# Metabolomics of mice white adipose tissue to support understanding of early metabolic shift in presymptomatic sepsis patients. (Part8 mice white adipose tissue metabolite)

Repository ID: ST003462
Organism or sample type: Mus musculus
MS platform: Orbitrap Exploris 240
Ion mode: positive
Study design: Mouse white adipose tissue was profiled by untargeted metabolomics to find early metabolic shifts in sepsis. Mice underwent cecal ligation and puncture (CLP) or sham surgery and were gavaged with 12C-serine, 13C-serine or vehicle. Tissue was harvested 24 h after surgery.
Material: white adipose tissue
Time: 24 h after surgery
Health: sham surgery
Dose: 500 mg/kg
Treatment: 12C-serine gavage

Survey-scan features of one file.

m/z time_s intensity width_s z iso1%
143.070 586 8.7e4 36 - -
786.601 586 8.2e4 7 - -
158.962 586 7.9e4 7 - -
267.231 587 9.0e4 24 - -
221.190 587 7.8e4 11 - -
87.077 587 2.6e5 27 - -
343.296 587 2.0e5 10 - -
267.194 587 1.7e5 5 - -
144.066 587 9.2e4 59 - -
85.101 587 6.5e4 8 - -
168.102 587 6.0e4 6 - -
406.120 588 2.7e5 4 - -
495.224 588 7.8e4 22 - -
244.227 589 1.1e5 9 - -
408.117 589 8.6e4 3 - -
624.236 589 8.1e4 5 - -
193.122 589 7.4e4 9 - -
209.190 589 1.7e5 9 - -
152.969 589 6.6e4 5 - -
227.201 590 3.1e5 5 - -
571.429 590 2.3e5 20 - -
535.400 590 1.2e5 14 2 75
129.048 590 7.4e4 6 - -
106.086 590 7.1e4 5 - -
319.284 590 6.5e4 9 - -
240.232 591 1.0e5 5 - -
109.065 591 8.8e4 114 - -
215.126 591 6.6e4 11 - -
239.200 591 6.3e4 7 - -
127.075 591 6.1e4 6 - -
326.147 591 6.1e4 10 - -
299.222 591 1.2e5 3 - -
242.248 591 1.0e5 5 - -
339.214 591 1.0e5 3 - -
197.154 591 7.6e4 37 - -
249.206 591 7.3e4 7 - -
113.096 591 7.1e4 13 - -
619.527 591 5.9e4 5 - -
214.217 592 2.4e5 4 - -
383.141 592 2.0e5 3 - -
609.881 592 7.6e4 18 - -
143.107 592 6.2e4 7 - -
199.126 592 6.2e4 10 - -
193.159 592 6.2e4 9 - -
153.127 593 6.6e4 7 - -
233.175 593 6.2e4 9 - -
215.164 593 5.4e4 9 - -
301.238 593 1.8e5 4 - -
257.248 593 8.8e4 14 - -
207.174 593 7.1e4 3 - -
491.309 594 8.9e4 12 - -
572.433 594 6.6e4 13 - -
284.267 594 5.4e4 6 - -
233.190 595 8.4e4 7 - -
291.195 595 8.2e4 32 - -
97.101 595 7.4e4 33 - -
135.102 595 7.3e4 9 - -
177.956 595 7.3e4 22 - -
187.133 595 6.9e4 9 - -
174.962 595 6.3e4 9 - -
195.101 595 6.2e4 5 - -
289.237 595 1.6e5 5 - -
311.220 595 1.3e5 5 - -
513.387 595 1.2e5 12 - -
517.779 595 8.6e4 14 - -
289.274 595 7.0e4 4 - -
229.143 595 5.6e4 9 - -
615.454 596 9.9e4 20 - -
337.272 596 7.3e4 36 - -
695.500 596 7.2e4 9 - -
503.799 596 6.9e4 11 - -
415.211 597 8.8e4 19 - -
237.221 597 8.7e4 13 - -
333.264 597 8.3e4 3 - -
148.097 597 6.9e4 6 - -
288.290 597 6.3e4 7 - -
276.290 597 2.2e5 4 - -
412.378 597 1.9e5 5 - -
243.195 597 1.7e5 9 - -
571.931 597 1.4e5 20 - -
127.112 597 1.4e5 8 - -
614.448 597 1.1e5 3 - -
84.044 597 8.3e4 17 - -
253.180 597 8.1e4 43 - -
556.442 597 7.8e4 22 - -
225.185 597 7.5e4 28 - -
139.075 597 7.3e4 15 - -
285.242 598 3.2e5 9 - -
329.211 598 2.3e5 4 1 28
356.352 598 1.4e5 4 - -
570.421 598 1.4e5 3 - -
89.085 598 7.7e4 24 - -
85.101 598 7.3e4 11 - -
356.247 598 7.2e4 3 - -
295.226 598 7.0e4 9 - -
313.178 598 6.2e4 5 - -
394.316 599 8.1e4 3 - -
659.481 599 7.2e4 5 - -
237.148 599 6.8e4 5 - -
371.101 599 3.8e5 4 1 33
480.157 599 3.2e5 4 1 50
445.120 599 3.0e5 5 - -
438.342 599 1.4e5 3 - -
526.395 599 1.2e5 3 - -
482.369 599 1.1e5 3 - -
223.064 600 2.5e5 4 - -
297.082 600 2.5e5 5 - -
87.084 600 2.1e5 22 - -
167.055 600 1.5e5 3 - -
323.916 600 8.6e4 73 - -
268.227 600 6.4e4 4 - -
245.051 600 5.7e4 7 - -
601.374 601 7.2e4 6 - -
257.248 601 6.9e4 25 - -
99.080 601 9.1e4 85 - -
491.374 601 8.5e4 9 - -
261.242 601 8.2e4 4 - -
289.274 601 7.2e4 8 - -
88.022 601 6.3e4 5 - -
380.301 601 5.5e4 5 - -
358.241 602 1.4e5 7 - -
544.341 602 1.3e5 3 - -
359.243 602 9.9e4 72 - -
479.371 602 7.9e4 26 - -
207.174 602 7.2e4 5 - -
400.342 603 1.5e5 5 - -
549.918 603 1.2e5 21 - -
119.086 603 6.9e4 5 - -
353.230 603 3.2e5 9 - -
294.240 603 2.9e5 4 - -
367.251 603 1.9e5 4 - -
348.275 603 1.0e5 8 - -
240.096 603 7.1e4 22 - -
619.528 603 6.9e4 7 - -
637.468 603 6.9e4 9 - -
570.458 603 6.8e4 4 - -
477.803 603 5.6e4 9 - -
195.101 603 5.5e4 5 - -
398.232 604 9.6e4 3 - -
526.431 604 9.0e4 30 - -
380.337 604 8.6e4 31 - -
415.211 604 7.3e4 20 - -
300.290 604 6.7e4 18 - -
215.070 604 5.9e4 4 - -
295.226 604 5.5e4 7 - -
332.251 604 2.2e5 31 - -
197.117 604 7.8e4 17 - -
440.268 604 7.2e4 22 - -
454.767 604 6.2e4 8 - -
144.102 604 6.1e4 9 - -
394.352 604 5.3e4 5 - -
361.222 605 7.7e4 36 - -
564.359 605 7.0e4 17 - -
759.573 605 6.4e4 5 - -
336.311 605 6.1e4 7 - -
549.416 606 2.2e5 18 - -
213.160 606 9.1e4 53 - -
207.159 606 8.2e4 9 - -
285.298 606 7.1e4 38 - -
154.123 606 6.3e4 11 - -
331.889 606 6.0e4 11 - -
309.240 606 1.2e5 22 - -
193.970 606 8.2e4 63 - -
113.096 606 8.0e4 13 - -
760.463 606 7.9e4 36 - -
103.075 606 6.5e4 3 - -
376.820 606 5.9e4 6 - -
649.303 607 9.4e4 26 - -
89.964 607 8.1e4 26 - -
237.185 607 7.9e4 13 - -
152.969 607 7.5e4 13 - -
239.200 607 7.0e4 6 - -
143.107 607 7.0e4 4 - -
503.799 607 6.9e4 11 - -
628.382 607 6.7e4 7 - -
229.143 607 5.9e4 7 - -
632.277 607 5.9e4 5 - -
328.011 607 5.6e4 7 - -
360.362 608 1.8e5 5 - -
144.983 608 8.7e4 24 - -
446.802 608 8.1e4 9 - -
84.044 608 7.7e4 19 - -
384.838 608 7.2e4 7 - -
200.165 608 6.3e4 6 - -
121.954 608 5.6e4 7 - -
518.813 608 7.1e4 5 - -
215.126 608 6.2e4 14 - -
716.436 608 6.1e4 6 - -
187.096 608 5.9e4 9 - -
281.247 609 1.5e5 24 - -
115.039 609 1.4e5 49 - -
469.295 609 8.3e4 14 - -
199.126 609 7.4e4 55 - -
250.214 610 1.5e5 4 - -
517.778 610 7.9e4 11 - -
187.133 610 7.6e4 9 - -
72.044 610 9.7e4 81 - -
441.298 610 8.6e4 41 - -
337.932 610 6.6e4 6 - -
313.310 610 6.5e4 24 - -
253.142 611 8.5e4 40 - -
326.147 611 7.2e4 32 - -
125.032 611 6.7e4 13 - -
172.170 611 6.2e4 22 - -
397.271 612 7.9e4 13 - -
619.527 612 7.2e4 18 - -
192.008 612 6.2e4 9 - -
313.274 612 5.0e5 12 1 21
321.240 612 1.1e5 12 - -
268.227 612 7.8e4 11 - -
133.961 612 6.5e4 14 - -
586.453 613 8.2e4 3 - -
631.392 613 7.3e4 28 - -
168.102 613 7.0e4 6 - -
507.793 613 7.0e4 11 - -
153.127 613 6.3e4 6 - -
535.335 614 6.9e4 5 - -
193.159 614 6.8e4 16 - -
495.224 614 6.2e4 10 - -
549.507 614 5.3e4 7 - -
665.460 614 1.6e5 149 - -
387.322 614 1.1e5 3 - -
246.178 614 8.1e4 74 - -
193.122 614 8.0e4 17 - -
287.269 614 7.4e4 6 - -
285.206 614 7.2e4 7 - -
522.753 614 6.9e4 17 - -
498.400 615 8.8e4 3 - -
199.133 615 7.4e4 14 - -
67.054 615 6.2e4 20 - -
383.246 616 1.2e5 3 - -
326.269 616 1.0e5 13 - -
427.210 616 1.0e5 3 - -
601.374 616 8.2e4 9 - -
278.269 616 8.2e4 3 - -
144.983 616 7.6e4 38 - -
135.102 616 6.7e4 16 - -
320.316 616 2.2e5 5 - -
303.289 616 2.0e5 5 - -
454.373 616 1.0e5 3 - -
579.362 616 9.4e4 9 - -
163.075 616 8.8e4 35 - -
400.273 616 8.4e4 3 - -
593.442 616 7.9e4 20 - -
233.175 616 6.5e4 6 - -
93.070 616 5.9e4 4 - -
527.403 617 1.8e5 16 - -
394.214 617 1.7e5 3 - -
311.295 617 1.3e5 7 - -
281.210 617 9.8e4 7 - -
556.442 617 7.0e4 11 - -
218.211 617 6.0e4 4 - -
385.154 618 3.8e5 5 - -
491.309 618 7.3e4 9 - -
254.248 618 7.2e4 7 - -
678.479 618 5.6e4 3 - -
283.263 618 3.8e5 124 - -
305.269 618 1.4e5 5 - -
327.078 618 9.4e4 8 - -
265.253 618 8.8e4 21 - -
303.253 618 7.5e4 7 - -
119.086 618 7.3e4 13 - -
325.235 619 2.1e5 5 - -
207.174 619 7.3e4 13 - -
634.453 619 7.2e4 5 - -
518.812 619 6.7e4 17 - -
184.133 619 6.1e4 14 - -
174.962 620 7.6e4 16 - -
106.086 620 7.2e4 12 - -
331.889 620 6.3e4 21 - -
187.096 620 6.2e4 6 - -
399.272 620 1.1e5 5 - -
513.322 620 9.9e4 68 - -
503.799 620 8.8e4 14 - -
185.154 620 6.6e4 38 - -
521.772 620 6.4e4 7 - -
394.352 620 5.8e4 3 - -
370.295 621 1.8e5 11 - -
512.795 621 9.0e4 42 - -
187.133 621 7.5e4 8 - -
215.126 621 7.2e4 18 - -
206.988 621 6.7e4 11 - -
284.267 621 6.5e4 28 - -
207.159 621 6.1e4 9 - -
172.170 621 5.4e4 3 - -
527.905 622 1.1e5 21 - -
414.322 622 1.1e5 11 - -
143.107 622 7.0e4 20 - -
215.164 622 5.7e4 5 - -
98.079 622 8.2e4 61 - -
716.437 622 7.7e4 13 - -
113.096 622 7.7e4 17 - -
546.400 622 7.4e4 5 - -
73.969 622 6.5e4 14 - -
502.374 622 6.4e4 7 - -
163.075 622 6.2e4 8 - -
601.374 623 6.3e4 5 - -
495.224 623 6.1e4 11 - -
293.247 623 5.9e4 5 - -
458.348 624 1.0e5 7 - -
168.102 624 6.8e4 7 - -
318.264 624 7.0e4 13 - -
485.356 624 6.6e4 3 - -
269.137 624 6.0e4 3 - -
193.122 625 8.5e4 11 - -
321.240 625 8.0e4 4 - -
152.969 625 6.6e4 22 - -
623.388 625 6.3e4 5 - -
632.277 625 6.1e4 8 - -
350.326 625 5.9e4 5 - -
200.165 626 6.8e4 8 - -
88.039 626 6.1e4 10 - -
187.096 626 5.9e4 7 - -
240.096 626 5.9e4 5 - -
463.343 626 1.3e5 3 - -
609.881 626 8.3e4 13 - -
479.371 626 7.7e4 29 - -
355.287 626 6.7e4 5 - -
315.134 626 6.7e4 21 - -
467.301 626 6.2e4 10 - -
93.070 626 6.1e4 6 - -
441.330 627 1.0e5 16 - -
133.960 627 7.2e4 8 - -
172.170 627 6.7e4 11 - -
347.125 627 6.6e4 5 - -
174.962 627 5.3e4 3 - -
347.316 628 2.2e5 4 - -
233.175 628 6.6e4 6 - -
361.222 628 5.4e4 5 - -
444.299 628 4.0e5 5 1 23
371.101 628 3.8e5 5 1 31
449.254 628 3.7e5 5 1 21
487.211 628 2.5e5 4 - -
103.050 628 7.2e4 30 - -
672.411 628 6.3e4 5 - -
614.484 628 6.3e4 6 - -
297.279 629 8.9e4 30 - -
403.127 629 8.3e4 3 - -
131.070 629 7.7e4 44 - -
291.195 629 6.4e4 9 - -
776.573 630 9.6e4 15 - -
197.154 630 8.9e4 31 - -
615.456 630 7.2e4 3 - -
225.185 630 7.0e4 6 - -
180.102 630 5.6e4 9 - -
249.206 630 8.3e4 63 - -
532.710 630 7.3e4 37 - -
684.203 630 7.1e4 6 - -
70.073 630 6.8e4 43 - -
315.253 630 6.4e4 7 - -
228.232 631 4.2e5 5 - -
732.547 631 1.8e5 6 1 42
315.134 631 8.2e4 16 - -
257.248 631 6.1e4 5 - -
505.390 632 1.4e5 25 - -
89.085 632 9.2e4 14 - -
688.521 632 2.5e5 6 - -
314.269 632 1.7e5 4 - -
467.875 632 8.9e4 60 - -
415.211 632 8.3e4 11 - -
230.183 632 6.7e4 18 - -
197.117 632 6.6e4 21 - -
268.227 632 6.5e4 19 - -
549.415 632 6.5e4 5 - -
269.211 633 7.7e4 45 - -
804.489 633 6.8e4 11 - -
285.298 633 6.5e4 5 - -
365.303 633 5.9e4 11 - -
644.495 633 3.7e5 7 1 37
261.221 633 7.2e4 3 - -
141.001 633 6.8e4 30 - -
127.075 633 6.8e4 5 - -
337.272 633 6.6e4 14 - -
619.528 633 6.4e4 9 - -
135.102 633 5.9e4 5 - -
285.279 633 5.9e4 6 - -
521.327 634 1.7e5 34 - -
279.232 634 1.5e5 20 - -
505.891 634 1.1e5 9 - -
213.185 634 1.0e5 56 - -
287.149 634 8.9e4 305 - -
246.243 634 5.6e4 7 - -
318.264 635 8.8e4 11 - -
469.329 635 6.6e4 5 - -
153.127 635 6.5e4 5 - -
600.468 635 4.5e5 6 1 40
88.022 635 8.5e4 13 - -
291.195 635 7.7e4 18 - -
121.954 635 6.3e4 18 - -
454.767 635 5.7e4 13 - -
702.412 635 5.5e4 9 - -
515.263 636 4.0e5 5 1 27
493.280 636 3.6e5 5 1 25
250.086 636 3.2e5 5 - -
241.216 636 2.0e5 6 - -
362.212 636 1.7e5 5 - -
391.342 636 1.5e5 4 - -
413.324 636 1.2e5 3 - -
535.335 636 1.1e5 20 - -
223.206 636 9.1e4 3 - -
